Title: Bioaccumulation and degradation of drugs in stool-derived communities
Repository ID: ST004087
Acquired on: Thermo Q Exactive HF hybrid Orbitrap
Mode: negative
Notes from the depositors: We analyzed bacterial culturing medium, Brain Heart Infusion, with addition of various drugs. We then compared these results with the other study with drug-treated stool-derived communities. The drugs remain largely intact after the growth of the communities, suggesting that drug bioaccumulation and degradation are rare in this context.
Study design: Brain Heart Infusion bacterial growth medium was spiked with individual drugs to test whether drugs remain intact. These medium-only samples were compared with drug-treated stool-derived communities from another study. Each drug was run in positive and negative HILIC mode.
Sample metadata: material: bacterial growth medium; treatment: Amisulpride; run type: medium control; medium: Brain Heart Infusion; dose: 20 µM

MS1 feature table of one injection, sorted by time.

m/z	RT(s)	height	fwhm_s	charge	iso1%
293.049	197	1.4e5	20	-	-
116.928	197	1.1e6	6	-	-
191.029	197	1.5e5	7	-	-
242.943	197	1.6e5	18	-	-
111.008	198	7.1e5	5	-	-
89.024	199	5.1e5	5	-	-
116.928	199	1.1e6	3	-	-
96.969	199	1.3e6	3	-	-
289.937	199	2.0e5	23	-	-
113.006	201	1.8e5	9	-	-
116.071	201	9.7e5	3	-	-
118.050	201	5.3e5	4	-	-
112.962	201	1.9e5	3	-	-
116.928	203	1.2e6	3	-	-
96.969	203	1.2e6	5	-	-
111.008	203	5.9e5	1	-	-
180.973	203	3.2e5	34	-	-
119.034	203	2.5e5	13	-	-
89.024	204	5.6e5	10	-	-
191.069	204	2.7e5	4	-	-
68.995	205	9.3e5	13	-	-
190.969	205	2.2e5	5	-	-
96.969	206	1.2e6	3	-	-
61.987	206	7.4e5	17	-	-
96.969	208	1.2e6	3	-	-
100.933	208	8.8e5	4	-	-
113.988	208	2.1e5	39	-	-
61.987	209	7.8e5	4	-	-
171.910	209	3.5e5	18	-	-
68.995	209	9.4e5	16	-	-
273.942	209	1.9e5	28	-	-
226.978	209	1.3e5	31	-	-
100.933	209	1.1e6	2	-	-
290.945	209	1.3e5	24	-	-
113.007	211	1.9e5	5	-	-
196.894	212	3.0e5	39	-	-
113.008	212	2.0e5	3	-	-
112.963	213	2.0e5	4	-	-
173.926	214	4.9e5	43	-	-
99.925	214	3.1e5	23	-	-
114.933	214	1.7e5	21	-	-
164.956	215	3.5e5	36	-	-
61.988	215	7.5e5	2	-	-
144.923	216	1.0e6	10	1	2
134.894	216	5.7e5	10	-	-
111.008	216	2.5e5	2	-	-
299.919	216	2.1e5	27	-	-
100.933	217	1.4e6	2	-	-
61.987	218	8.5e5	3	-	-
111.008	218	2.1e5	3	-	-
117.928	218	4.0e5	23	-	-
96.969	218	1.0e6	2	-	-
146.965	220	7.2e5	22	-	-
100.933	221	1.2e6	2	-	-
144.923	221	8.1e5	7	-	-
61.987	221	8.8e5	3	-	-
96.969	222	1.0e6	7	-	-
116.071	223	1.1e6	3	-	-
61.987	223	8.8e5	2	-	-
197.963	223	5.6e5	23	-	-
100.933	223	1.1e6	2	-	-
68.995	223	7.7e5	2	-	-
173.104	227	1.5e5	10	-	-
100.933	227	1.3e6	4	-	-
